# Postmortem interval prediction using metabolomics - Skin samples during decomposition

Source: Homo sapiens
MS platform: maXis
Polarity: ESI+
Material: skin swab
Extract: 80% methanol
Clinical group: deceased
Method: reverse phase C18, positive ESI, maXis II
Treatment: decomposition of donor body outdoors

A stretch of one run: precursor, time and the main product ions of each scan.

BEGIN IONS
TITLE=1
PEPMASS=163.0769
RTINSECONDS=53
105.033 18
106.015 3
133.661 5
163.075 100
END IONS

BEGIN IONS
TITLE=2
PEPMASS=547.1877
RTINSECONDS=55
222.964 6
233.070 21
234.062 6
336.976 5
337.015 11
337.062 22
337.110 100
337.160 3
338.111 13
339.123 5
340.133 6
365.142 4
389.020 4
429.103 4
435.074 6
545.297 6
END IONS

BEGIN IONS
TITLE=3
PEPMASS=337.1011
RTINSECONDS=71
94.099 1
116.083 1
168.011 1
249.894 1
273.252 1
318.124 1
337.100 100
END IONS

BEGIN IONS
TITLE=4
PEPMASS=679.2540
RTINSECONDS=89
159.029 8
243.104 6
245.942 10
280.048 6
291.980 8
337.097 44
337.990 8
338.109 6
339.085 6
365.141 100
366.080 8
366.146 36
367.128 17
387.009 9
399.153 6
413.060 8
427.160 6
519.099 12
END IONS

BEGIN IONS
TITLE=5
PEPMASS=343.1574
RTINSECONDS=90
105.018 8
106.026 10
113.857 4
121.003 4
163.028 13
163.046 13
163.075 100
163.116 10
164.064 13
181.083 9
183.065 20
183.096 30
223.990 4
273.199 11
304.055 4
END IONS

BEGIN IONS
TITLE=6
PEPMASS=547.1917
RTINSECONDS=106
82.108 6
102.017 6
166.855 6
180.114 6
184.104 6
189.873 6
233.073 42
233.178 6
262.821 6
290.867 6
337.022 14
337.105 100
337.743 8
338.100 14
342.104 4
376.181 6
394.854 22
479.266 16
END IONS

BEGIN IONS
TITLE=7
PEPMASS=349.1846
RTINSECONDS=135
111.049 12
130.847 6
145.034 19
149.060 29
151.101 12
153.055 30
154.064 25
154.926 6
170.052 36
185.080 100
186.087 83
188.060 13
189.117 14
230.178 20
241.300 8
243.847 6
266.072 17
296.137 14
END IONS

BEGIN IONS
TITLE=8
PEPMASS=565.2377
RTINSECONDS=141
229.929 8
231.104 9
240.974 10
241.152 9
245.098 9
251.124 100
252.124 11
255.123 9
259.042 10
301.115 10
305.097 10
325.160 10
337.081 19
337.110 22
359.072 9
383.053 10
385.090 9
547.218 11
END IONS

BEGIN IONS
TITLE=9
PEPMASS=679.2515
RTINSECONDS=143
249.101 3
337.040 3
337.106 33
338.113 9
339.116 4
365.014 4
365.136 100
366.133 21
367.127 4
371.223 4
399.075 4
451.080 4
453.112 4
454.153 3
489.150 3
END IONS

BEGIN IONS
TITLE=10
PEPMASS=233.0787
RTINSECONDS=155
159.087 4
167.097 9
199.135 11
215.141 12
223.095 11
228.196 4
233.082 100
END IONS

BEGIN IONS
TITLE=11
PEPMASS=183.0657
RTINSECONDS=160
95.051 23
123.112 23
124.013 21
139.892 8
155.063 29
159.969 21
183.063 100
END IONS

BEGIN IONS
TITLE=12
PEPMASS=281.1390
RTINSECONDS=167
125.090 17
135.080 13
143.060 6
153.128 23
165.053 18
165.089 13
194.115 12
195.109 14
223.136 17
250.109 14
263.134 30
263.178 12
264.161 13
264.234 19
265.150 15
265.250 13
279.120 11
281.136 100
END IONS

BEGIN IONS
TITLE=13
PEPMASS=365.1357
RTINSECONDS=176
107.088 4
109.068 9
155.099 9
189.091 6
197.089 6
209.135 7
249.119 7
264.013 4
310.960 4
323.930 2
325.889 2
342.034 4
349.116 3
363.114 7
363.177 5
365.137 100
END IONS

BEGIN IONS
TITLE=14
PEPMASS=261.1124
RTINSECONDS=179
123.113 27
125.097 54
127.083 41
137.071 37
180.104 24
183.140 27
189.110 29
201.146 33
207.030 31
209.160 27
210.140 58
227.111 27
227.171 97
243.053 30
243.121 100
244.992 25
245.089 27
245.135 73
END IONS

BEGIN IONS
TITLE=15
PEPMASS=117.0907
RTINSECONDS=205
89.057 15
117.093 100
END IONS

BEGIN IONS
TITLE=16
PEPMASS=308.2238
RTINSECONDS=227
99.043 56
99.079 76
109.064 92
111.041 60
125.065 85
140.113 58
153.094 57
162.093 57
223.088 62
227.089 55
245.121 56
245.189 56
283.085 70
289.176 54
290.222 100
291.183 61
293.210 57
306.146 60
END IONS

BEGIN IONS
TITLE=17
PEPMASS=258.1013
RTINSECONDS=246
105.032 43
115.069 15
117.094 34
119.101 16
129.051 15
130.111 16
160.980 23
163.048 20
163.076 67
164.079 100
165.073 21
179.003 18
197.008 50
214.987 16
215.025 55
239.129 25
255.038 14
255.066 15
END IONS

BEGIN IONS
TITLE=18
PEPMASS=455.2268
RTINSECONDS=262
93.061 80
161.132 59
180.148 60
183.071 71
183.101 61
217.145 61
231.161 92
234.080 72
254.120 63
257.151 77
261.145 63
284.172 60
327.201 96
327.662 100
372.083 67
435.236 61
453.229 88
453.264 71
END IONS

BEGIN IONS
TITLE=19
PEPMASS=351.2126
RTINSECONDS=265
89.055 5
121.036 5
135.041 4
135.078 4
169.080 6
173.121 4
213.165 4
221.118 5
229.067 4
230.106 6
233.139 5
234.110 4
251.154 4
323.018 7
333.175 5
333.204 5
349.199 12
351.209 100
END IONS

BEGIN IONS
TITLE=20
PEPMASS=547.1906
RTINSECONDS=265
99.042 4
153.089 4
153.124 4
171.102 4
233.088 15
261.110 6
262.112 6
278.167 4
335.190 6
337.106 100
338.114 11
339.045 5
339.101 7
351.186 5
370.187 4
373.228 4
393.231 4
545.309 5
END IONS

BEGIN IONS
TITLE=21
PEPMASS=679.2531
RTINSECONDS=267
285.091 7
336.165 6
337.064 8
337.105 48
338.104 10
349.197 14
350.193 6
351.215 88
352.178 9
352.214 19
353.230 61
354.231 9
363.218 5
365.135 100
365.185 6
366.141 26
367.141 8
387.210 7
END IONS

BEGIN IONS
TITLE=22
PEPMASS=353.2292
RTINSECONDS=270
93.070 11
121.072 8
124.046 5
125.097 8
153.103 7
181.075 6
183.074 13
207.101 6
215.174 6
245.039 6
247.059 5
317.137 8
329.137 8
334.122 6
335.187 9
351.064 7
351.212 87
353.226 100
END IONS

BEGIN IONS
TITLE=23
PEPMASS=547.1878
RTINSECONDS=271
99.048 6
127.092 5
173.119 5
213.103 9
228.126 6
233.083 31
249.119 6
277.123 6
289.134 6
307.150 6
327.114 7
337.025 7
337.103 100
338.100 15
339.151 6
521.102 6
529.265 7
545.312 12
END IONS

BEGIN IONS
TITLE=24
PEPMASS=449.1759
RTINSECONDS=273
179.049 13
184.999 14
215.130 13
233.077 22
252.204 17
271.050 13
273.163 16
309.206 14
331.196 13
336.221 13
386.176 13
429.238 17
430.230 26
431.228 31
433.255 16
447.208 14
447.235 22
449.178 100
END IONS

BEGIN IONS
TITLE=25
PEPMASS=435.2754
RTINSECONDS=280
111.080 8
159.116 13
203.048 13
226.098 10
239.168 10
243.043 10
247.126 9
261.124 10
278.096 12
313.130 9
341.207 9
360.197 9
363.181 9
417.196 9
417.274 17
433.226 20
433.258 24
435.273 100
END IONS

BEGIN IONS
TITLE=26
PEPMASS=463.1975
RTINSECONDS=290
243.087 9
244.080 11
245.121 7
255.161 9
275.120 7
276.197 8
347.108 9
349.198 8
389.239 7
425.196 10
443.235 12
443.267 12
444.250 9
461.183 8
461.239 11
461.300 8
461.324 9
463.192 100
END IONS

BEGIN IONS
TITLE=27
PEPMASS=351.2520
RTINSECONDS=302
97.105 16
99.082 21
143.107 16
151.086 36
151.118 16
187.119 18
211.093 21
224.173 23
234.194 17
242.198 21
259.202 29
261.100 16
261.225 19
275.175 18
278.222 17
315.197 16
334.262 22
351.248 100
END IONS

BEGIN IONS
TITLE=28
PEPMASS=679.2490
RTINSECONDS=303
123.086 3
177.108 3
189.104 3
237.141 3
241.066 3
335.227 4
337.105 65
337.196 4
338.105 10
365.136 100
366.136 30
367.147 4
367.181 3
367.212 3
369.188 5
394.117 3
677.416 4
END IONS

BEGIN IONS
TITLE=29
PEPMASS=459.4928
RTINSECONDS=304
159.106 4
169.164 4
181.156 4
199.077 4
212.077 5
230.247 100
231.205 4
231.252 8
238.991 4
275.073 5
276.177 5
309.211 4
347.200 4
381.205 4
439.336 4
443.316 5
457.284 5
459.497 15
END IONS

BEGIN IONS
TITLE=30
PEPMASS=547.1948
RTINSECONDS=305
191.111 4
229.121 5
230.255 5
233.075 15
265.189 5
307.175 5
335.219 7
337.106 100
337.235 4
338.109 24
338.248 4
511.220 5
526.377 4
527.327 7
545.207 6
545.286 4
545.341 8
545.378 6
END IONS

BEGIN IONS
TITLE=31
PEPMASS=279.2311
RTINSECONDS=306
91.053 58
95.086 100
107.090 56
109.064 63
123.112 58
137.132 73
157.089 73
163.121 58
163.149 62
183.109 58
189.158 57
191.046 57
195.135 57
204.082 77
231.112 63
234.130 74
251.086 85
273.134 58
END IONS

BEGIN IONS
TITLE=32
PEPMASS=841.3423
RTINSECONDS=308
156.096 6
236.152 5
246.114 6
279.174 10
323.172 7
339.193 7
361.161 6
455.150 5
510.275 6
529.255 6
601.259 7
603.238 5
661.296 7
721.267 11
781.310 16
781.341 15
782.323 15
841.346 100
END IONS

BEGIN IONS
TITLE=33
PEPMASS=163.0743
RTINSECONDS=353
84.058 3
105.001 5
105.031 45
163.072 100
END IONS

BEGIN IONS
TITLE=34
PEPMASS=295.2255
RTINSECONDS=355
91.048 33
95.071 31
95.086 37
153.098 46
155.079 32
161.088 37
167.110 40
183.141 31
194.122 33
196.140 46
209.127 33
219.216 38
237.146 33
264.110 42
275.195 33
277.207 98
279.235 100
293.210 99
END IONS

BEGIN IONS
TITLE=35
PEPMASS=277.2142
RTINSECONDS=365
93.067 33
99.082 22
107.074 13
117.072 14
121.067 14
127.109 17
135.095 9
135.125 9
153.091 10
161.137 9
163.114 9
179.149 44
180.149 13
195.135 12
259.208 12
260.199 17
273.138 11
277.212 100
END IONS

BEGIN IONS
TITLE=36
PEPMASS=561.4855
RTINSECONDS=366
153.096 27
163.075 33
210.120 21
223.126 26
245.063 23
247.204 27
248.197 27
251.105 24
281.130 26
281.233 28
317.212 38
372.248 21
375.247 23
377.185 22
559.247 24
559.300 25
559.375 35
561.491 100
END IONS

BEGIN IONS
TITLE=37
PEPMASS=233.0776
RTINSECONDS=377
116.066 8
137.099 6
151.896 3
197.839 3
213.230 3
233.080 100
END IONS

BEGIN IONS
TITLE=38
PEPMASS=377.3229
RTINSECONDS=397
85.101 12
89.058 5
99.076 4
99.112 4
111.095 3
113.137 5
127.145 6
133.089 20
149.057 4
163.081 3
177.113 10
194.961 4
195.120 89
196.123 7
197.104 3
355.198 4
375.314 4
377.320 100
END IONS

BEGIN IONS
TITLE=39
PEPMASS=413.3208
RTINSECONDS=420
95.090 9
171.121 5
187.140 5
209.183 5
219.175 5
235.163 6
245.217 5
277.185 5
314.268 5
368.274 5
376.276 5
379.309 7
380.312 6
393.342 4
411.153 6
411.348 8
411.372 13
413.320 100
END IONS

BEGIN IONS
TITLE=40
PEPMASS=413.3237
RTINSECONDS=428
119.090 2
131.089 3
137.131 2
139.146 3
159.115 2
164.154 2
171.116 3
201.148 5
231.215 3
253.199 3
269.184 2
277.215 2
281.225 2
287.274 2
299.264 4
355.331 2
393.345 3
413.319 100
END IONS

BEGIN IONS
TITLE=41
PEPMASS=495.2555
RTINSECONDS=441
95.081 11
124.076 10
133.065 12
187.139 11
265.218 10
283.175 20
307.227 13
307.252 11
331.186 13
343.221 12
385.116 16
385.153 33
394.207 11
437.313 18
441.204 38
479.394 100
480.388 18
493.293 19
END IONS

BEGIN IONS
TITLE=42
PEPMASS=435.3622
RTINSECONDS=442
89.059 67
105.069 45
131.070 33
133.090 71
134.064 51
177.104 40
205.193 41
211.151 46
239.157 100
242.181 34
242.260 34
277.205 44
319.218 66
391.341 38
395.162 51
398.339 34
419.277 40
419.313 35
END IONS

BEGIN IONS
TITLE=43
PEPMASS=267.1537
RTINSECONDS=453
99.043 12
117.123 4
117.890 4
142.135 13
207.130 7
233.120 18
251.186 10
265.143 9
267.153 100
END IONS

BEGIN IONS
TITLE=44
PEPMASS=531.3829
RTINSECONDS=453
109.090 46
167.104 62
189.167 47
193.129 45
213.153 40
223.138 86
224.060 41
233.113 37
249.121 40
275.148 69
307.176 45
355.244 48
382.207 42
420.280 43
456.731 49
490.367 49
513.368 68
529.343 100
END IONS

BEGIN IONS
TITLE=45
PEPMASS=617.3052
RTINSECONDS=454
177.016 4
179.068 5
259.032 9
269.115 7
269.139 8
275.032 4
315.100 15
317.174 5
331.088 4
337.104 4
351.100 4
389.153 8
487.170 5
515.231 4
543.234 6
561.228 5
615.435 5
617.304 100
END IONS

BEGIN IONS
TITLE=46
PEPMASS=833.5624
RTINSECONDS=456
159.119 76
217.103 64
239.139 100
257.139 71
275.189 64
305.087 77
309.274 80
365.136 86
373.278 73
448.307 62
455.262 63
456.239 82
493.305 68
715.316 64
814.555 77
826.883 77
831.499 89
831.592 75
END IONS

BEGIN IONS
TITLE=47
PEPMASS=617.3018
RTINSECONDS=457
153.126 6
230.195 6
269.136 19
275.041 5
287.104 7
307.189 7
315.097 22
315.139 5
316.111 8
317.176 6
337.110 10
389.172 21
390.147 6
615.304 5
615.343 8
615.422 8
615.458 6
617.308 100
END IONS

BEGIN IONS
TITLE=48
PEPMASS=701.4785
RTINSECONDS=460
164.088 2
179.105 2
245.145 2
303.273 2
331.280 2
337.042 2
337.093 3
337.112 4
365.126 2
401.206 3
419.195 2
419.230 3
495.188 2
579.461 2
699.333 2
699.426 3
699.474 4
701.482 100
END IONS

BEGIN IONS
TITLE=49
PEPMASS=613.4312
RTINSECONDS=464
97.103 16
99.042 19
131.115 14
134.091 15
177.084 16
189.070 16
189.165 36
246.225 15
295.230 14
298.240 15
317.175 31
321.253 16
333.096 17
402.135 18
414.382 20
443.335 24
611.479 16
613.438 100
END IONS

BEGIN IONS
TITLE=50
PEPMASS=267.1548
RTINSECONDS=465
91.037 16
95.084 24
109.101 20
135.119 14
138.141 22
155.142 13
165.164 14
178.174 14
179.106 18
187.134 15
203.144 14
222.175 12
247.087 11
247.222 25
248.254 25
249.249 16
265.252 100
267.154 67
END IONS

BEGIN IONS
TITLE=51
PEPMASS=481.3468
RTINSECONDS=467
119.087 3
125.095 6
139.113 4
171.096 3
180.994 3
191.181 3
202.989 4
205.086 5
250.169 3
293.267 3
296.120 4
380.202 4
423.371 5
478.348 3
479.288 4
479.328 11
479.365 4
481.348 100
END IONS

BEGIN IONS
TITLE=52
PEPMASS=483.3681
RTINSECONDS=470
95.068 6
111.080 9
125.095 11
168.102 7
171.109 9
175.152 6
189.105 6
217.188 8
227.103 8
231.177 6
284.229 6
323.148 8
437.406 8
445.363 6
463.407 9
469.356 6
481.332 21
483.374 100
END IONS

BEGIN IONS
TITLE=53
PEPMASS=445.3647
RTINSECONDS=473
95.079 18
147.120 22
161.110 25
165.060 20
194.197 19
233.161 28
243.195 19
315.100 33
381.325 24
387.173 24
411.349 22
427.357 19
427.419 22
443.196 23
443.227 23
443.295 22
443.333 98
445.359 100
END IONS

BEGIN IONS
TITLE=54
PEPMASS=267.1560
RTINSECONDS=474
94.075 53
123.116 60
155.113 67
163.117 34
163.154 16
185.102 100
197.125 62
210.127 81
231.177 72
249.150 85
265.255 39
END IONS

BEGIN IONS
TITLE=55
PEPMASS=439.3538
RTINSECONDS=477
97.098 23
163.096 30
191.167 62
205.194 38
209.168 23
219.170 22
228.144 22
283.207 38
295.203 27
340.272 57
342.314 29
353.313 27
410.355 23
418.300 23
419.217 24
421.332 43
437.289 43
437.345 100
END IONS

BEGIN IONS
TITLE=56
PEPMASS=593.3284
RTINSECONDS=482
170.120 6
245.176 7
250.183 6
261.198 6
277.212 7
293.187 6
297.124 6
335.252 6
338.174 8
376.269 7
409.352 7
419.354 7
537.265 7
537.299 7
552.391 7
591.379 15
591.454 8
593.323 100
END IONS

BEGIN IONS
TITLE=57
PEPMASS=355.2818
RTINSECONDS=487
97.064 19
111.058 16
123.121 15
147.082 24
193.064 15
222.053 14
244.207 21
247.213 15
251.202 11
279.252 14
295.296 13
313.269 12
314.301 18
332.307 14
351.318 14
353.219 20
353.303 22
355.285 100
END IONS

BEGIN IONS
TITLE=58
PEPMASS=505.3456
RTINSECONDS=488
94.068 6
95.035 5
193.089 6
208.152 5
213.148 5
228.173 6
263.251 5
293.198 5
309.208 5
379.181 5
399.327 5
463.325 7
464.352 5
465.375 7
481.364 5
503.304 8
503.395 7
505.348 100
END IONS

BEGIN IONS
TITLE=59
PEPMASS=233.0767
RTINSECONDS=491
145.106 100
END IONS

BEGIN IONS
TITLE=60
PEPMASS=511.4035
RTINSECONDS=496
95.089 10
96.090 5
97.104 7
123.079 4
125.095 5
143.110 4
165.084 5
171.102 7
171.124 4
189.112 8
195.105 7
207.114 6
227.126 11
496.469 5
509.332 7
509.362 8
509.432 4
511.402 100
END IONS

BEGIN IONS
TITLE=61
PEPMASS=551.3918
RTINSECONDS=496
95.089 7
140.118 7
153.116 7
162.127 5
211.097 6
251.246 6
267.104 6
267.152 5
269.085 7
269.130 7
271.233 7
297.252 9
331.211 6
340.317 5
351.252 6
369.261 5
549.353 22
551.386 100
END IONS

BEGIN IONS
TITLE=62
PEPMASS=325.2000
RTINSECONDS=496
117.834 6
137.006 19
271.185 4
323.315 18
325.200 100
END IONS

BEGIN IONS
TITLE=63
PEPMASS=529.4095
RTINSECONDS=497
95.047 10
97.099 22
151.134 11
184.096 13
189.118 13
201.143 14
220.099 15
227.101 24
227.125 86
245.133 47
246.142 18
246.158 17
341.247 11
341.306 100
511.392 45
512.404 22
513.375 17
527.396 12
END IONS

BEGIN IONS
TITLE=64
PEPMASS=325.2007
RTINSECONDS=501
181.196 11
269.132 11
289.034 4
291.193 14
323.169 8
325.199 100
END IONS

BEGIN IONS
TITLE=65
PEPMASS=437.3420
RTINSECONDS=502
123.120 19
147.119 21
159.120 29
171.135 17
175.106 22
193.117 45
199.151 23
217.123 46
218.163 19
233.148 34
273.161 18
312.228 21
323.262 22
353.245 27
420.341 18
421.316 29
421.358 33
437.348 100
END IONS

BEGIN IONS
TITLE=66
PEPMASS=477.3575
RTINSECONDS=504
279.225 5
280.224 8
305.298 5
315.277 5
325.255 7
341.908 7
348.216 5
363.301 5
393.352 4
401.312 6
439.300 4
440.226 5
457.345 5
459.299 5
461.326 5
475.388 4
475.418 6
477.354 100
END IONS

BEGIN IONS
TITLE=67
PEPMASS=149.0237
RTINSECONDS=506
105.034 9
117.841 4
121.002 3
149.021 100
END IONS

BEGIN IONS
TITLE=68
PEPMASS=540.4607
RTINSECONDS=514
91.059 25
105.069 16
110.094 27
125.097 20
139.075 19
150.134 19
181.092 22
195.107 20
198.123 25
201.123 21
207.069 18
284.092 20
326.281 23
356.293 17
362.296 17
482.253 18
507.409 18
540.454 100
END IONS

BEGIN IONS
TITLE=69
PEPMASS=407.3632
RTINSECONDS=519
108.087 21
109.095 18
135.114 17
155.153 22
159.126 17
162.054 17
173.100 23
184.029 19
191.176 18
204.094 17
253.197 13
268.181 14
325.294 19
393.332 16
405.266 25
405.323 21
405.344 21
407.369 100
END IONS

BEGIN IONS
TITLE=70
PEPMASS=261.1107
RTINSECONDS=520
260.246 3
260.933 6
261.075 27
261.114 100
END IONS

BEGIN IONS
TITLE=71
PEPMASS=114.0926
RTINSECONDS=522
97.062 21
114.091 100
END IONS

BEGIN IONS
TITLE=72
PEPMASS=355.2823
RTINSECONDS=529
111.117 19
183.094 5
210.151 12
211.198 9
222.029 15
227.136 16
259.896 5
272.241 9
303.288 10
337.287 9
353.277 17
353.303 9
355.278 100
END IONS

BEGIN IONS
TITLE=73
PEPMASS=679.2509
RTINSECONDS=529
175.114 10
175.135 8
261.095 8
324.216 7
337.101 36
338.102 19
365.088 22
365.132 100
366.140 20
367.150 12
399.291 8
439.200 7
495.280 11
551.326 10
578.413 8
663.448 11
677.485 9
677.506 12
END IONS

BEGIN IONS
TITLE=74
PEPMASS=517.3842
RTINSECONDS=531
97.099 12
167.137 9
195.133 8
227.128 9
233.113 100
234.134 8
235.116 17
269.193 10
335.111 4
372.355 5
417.172 4
423.450 10
498.434 6
511.525 6
515.339 7
515.538 8
END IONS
